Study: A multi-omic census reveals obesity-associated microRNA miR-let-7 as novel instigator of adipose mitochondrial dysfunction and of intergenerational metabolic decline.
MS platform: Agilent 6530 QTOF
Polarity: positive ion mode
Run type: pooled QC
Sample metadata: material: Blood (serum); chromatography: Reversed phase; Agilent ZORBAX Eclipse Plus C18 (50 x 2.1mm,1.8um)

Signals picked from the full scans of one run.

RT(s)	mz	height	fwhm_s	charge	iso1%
241	227.079	1.2e4	2	1	14
241	143.072	1.0e4	2	-	-
241	243.054	1.0e4	1	-	-
241	130.065	1.0e4	2	1	18
241	118.069	9.8e3	2	-	-
241	495.159	7.7e3	1	1	18
241	979.948	7.4e3	2	2	100
241	170.060	5.4e3	2	-	-
241	117.060	4.6e3	2	-	-
241	443.240	4.5e3	2	-	-
242	473.176	7.3e4	2	1	19
242	451.195	4.7e4	2	1	19
242	489.150	9.0e3	2	1	25
242	925.879	7.2e3	2	2	91
242	898.921	2.2e5	2	2	96
243	599.617	2.1e5	2	3	98
243	909.911	1.3e4	2	2	86
243	600.951	1.1e4	3	-	-
243	289.089	6.4e3	2	1	11
243	617.589	4.8e3	2	3	104
243	487.157	5.4e3	3	-	-
244	457.758	7.2e3	2	2	55
244	914.503	7.0e3	1	1	49
244	565.935	1.1e4	2	3	107
244	848.395	7.2e3	2	2	81
244	261.145	6.8e4	2	1	13
244	390.174	5.3e3	2	-	-
245	344.212	5.1e3	2	-	-
245	849.345	2.7e4	2	2	86
245	889.323	1.9e4	2	2	85
245	900.315	1.0e4	2	2	84
246	367.149	1.6e4	2	-	-
246	495.220	4.5e4	2	1	21
246	517.202	3.7e4	2	1	21
247	321.132	1.6e4	2	1	16
247	318.169	1.4e4	2	3	62
247	476.748	8.6e3	2	2	52
247	300.203	2.4e5	2	1	14
247	305.158	2.2e5	2	1	14
247	283.176	1.2e5	2	1	13
248	196.097	4.8e3	2	-	-
249	319.137	1.7e5	2	1	12
249	314.182	1.2e5	2	1	13
249	297.155	4.1e4	2	1	16
249	335.110	1.4e4	2	-	-
249	341.118	1.4e4	3	1	13
249	407.160	5.7e3	2	-	-
249	284.172	4.8e3	1	-	-
250	289.126	9.4e3	2	-	-
251	539.246	4.1e4	2	1	22
251	561.228	3.7e4	2	1	24
251	295.129	2.2e4	2	1	17
251	556.273	1.7e4	2	1	24
251	231.121	8.1e3	2	-	-
251	209.138	7.6e3	2	-	-
252	275.147	6.0e3	2	-	-
253	210.113	1.2e4	2	1	12
253	344.229	2.3e5	2	1	15
253	349.184	9.8e4	2	1	14
253	327.202	3.8e4	2	1	18
253	318.200	2.1e4	2	1	18
253	365.157	1.3e4	2	-	-
253	901.895	9.6e3	2	2	88
253	712.831	6.6e3	2	2	70
253	114.089	4.4e3	2	-	-
254	246.171	1.3e4	2	-	-
254	820.870	2.5e5	2	2	85
254	831.860	2.0e4	2	2	90
254	547.583	1.2e4	3	3	82
254	498.253	4.8e3	2	-	-
255	476.272	2.2e4	2	1	25
255	771.293	4.4e4	3	2	77
255	605.255	2.5e4	2	1	25
255	583.272	1.5e4	2	1	23
255	600.299	1.3e4	2	1	26
255	782.285	7.9e3	3	2	71
255	838.231	7.0e3	3	2	94
255	811.272	5.6e3	3	2	64
255	634.341	5.5e3	2	1	33
256	358.208	9.6e4	2	1	15
256	363.164	8.9e4	2	1	16
256	341.181	1.3e4	2	1	23
256	729.369	1.1e4	2	2	67
256	379.138	9.3e3	2	1	19
256	823.255	5.0e3	3	2	63
256	547.309	4.8e3	2	-	-
256	160.097	7.0e3	3	-	-
256	328.198	6.8e3	2	-	-
256	333.153	6.4e3	2	-	-
257	246.171	1.8e4	2	1	14
257	770.345	1.1e4	2	2	95
257	577.766	1.2e4	2	2	63
257	317.122	7.9e3	2	1	12
257	217.098	2.2e4	2	1	14
257	130.159	1.7e4	4	1	10
257	276.126	1.1e4	2	1	20
257	595.070	7.3e3	2	-	-
257	419.729	5.6e3	2	-	-
258	594.820	4.8e3	2	2	100
258	377.182	6.5e3	1	-	-
258	388.255	1.2e5	2	1	18
258	393.210	3.9e4	2	1	20
258	371.228	1.3e4	2	-	-
258	627.298	1.3e4	2	1	29
258	644.326	1.3e4	2	1	29
259	649.280	1.4e4	2	1	27
259	409.184	5.9e3	2	-	-
260	270.192	1.1e4	2	-	-
260	275.147	1.0e4	2	-	-
260	253.165	6.2e3	2	-	-
260	334.140	7.7e3	2	1	24
261	402.234	7.6e4	2	1	18
261	407.189	4.3e4	2	1	17
261	260.090	2.5e4	3	-	-
261	220.097	1.8e4	2	1	17
261	429.171	1.0e4	2	1	22
261	497.190	8.7e3	2	1	28
261	423.162	6.4e3	2	-	-
261	385.208	6.1e3	2	-	-
262	347.158	7.4e3	2	-	-
262	688.351	6.3e3	2	1	28
262	693.307	5.7e3	2	1	35
262	671.325	4.7e3	2	1	33
262	336.167	4.6e3	2	2	35
262	372.223	7.3e3	2	1	19
262	860.435	4.6e3	2	1	42
263	166.086	1.1e4	2	1	11
263	160.096	7.3e3	3	-	-
263	432.281	5.9e4	2	1	21
263	437.236	1.7e4	2	1	24
263	308.033	1.5e4	2	-	-
263	330.015	8.2e3	2	-	-
263	361.148	6.7e3	2	1	21
264	122.059	4.6e4	2	1	8
264	64.017	1.9e4	33	-	-
264	160.133	1.6e4	2	-	-
264	366.693	5.2e3	2	2	39
265	369.172	6.1e3	2	2	27
265	802.904	1.7e4	2	2	87
265	446.260	3.9e4	2	1	22
265	451.215	1.8e4	2	1	22
265	473.198	4.5e3	2	1	27
266	275.102	6.7e3	2	-	-
266	289.162	4.7e3	4	-	-
266	149.024	7.5e3	2	-	-
266	314.217	6.6e3	2	-	-
267	476.307	2.8e4	2	1	24
267	416.250	5.6e3	2	1	20
267	388.705	5.5e3	2	-	-
268	215.126	4.6e4	4	-	-
268	193.144	1.8e4	4	1	13
269	495.241	8.8e3	2	1	21
269	490.286	2.0e4	2	1	24
269	223.153	4.3e3	3	-	-
270	180.066	2.2e4	2	1	13
270	105.035	8.1e3	2	-	-
270	525.288	5.3e3	2	1	30
270	279.171	5.3e3	2	-	-
270	520.332	1.5e4	2	1	26
271	298.163	5.0e3	2	-	-
273	534.313	9.6e3	2	1	26
273	539.268	4.5e3	2	1	20
273	564.358	9.7e3	2	1	32
273	977.492	7.2e3	3	-	-
274	977.742	6.3e3	3	-	-
274	977.244	5.8e3	3	2	84
274	176.037	5.1e3	2	-	-
274	754.523	9.6e3	3	3	85
274	905.227	8.9e3	3	1	15
274	754.358	7.9e3	3	3	127
274	905.029	6.6e3	3	1	38
275	210.111	2.4e4	2	1	12
275	170.118	8.9e3	2	-	-
275	905.429	8.7e3	3	-	-
275	188.129	7.3e3	2	1	13
275	905.629	6.3e3	3	-	-
275	271.116	5.5e3	2	-	-
276	608.385	6.8e3	2	1	32
277	263.069	7.7e4	2	1	12
277	285.050	1.8e4	2	-	-
277	525.129	7.8e3	2	1	28
279	652.410	4.5e3	2	1	33
280	427.198	9.0e3	2	1	29
280	941.456	5.4e3	2	2	100
280	260.186	3.9e4	2	1	15
281	194.082	2.0e4	2	-	-
282	174.113	9.5e3	2	1	13
283	226.144	9.4e3	2	1	17
283	266.137	5.9e3	2	-	-
283	474.288	5.2e3	2	2	51
284	312.143	1.6e4	2	1	14
284	290.161	4.8e3	2	-	-
286	296.149	5.6e3	2	-	-
287	351.060	4.9e3	4	1	15
288	307.095	4.5e5	2	1	13
288	613.181	1.6e5	2	1	26
288	329.077	1.5e5	2	1	14
288	635.163	9.2e4	2	1	26
288	657.145	4.2e4	2	1	27
288	345.049	1.4e4	3	1	16
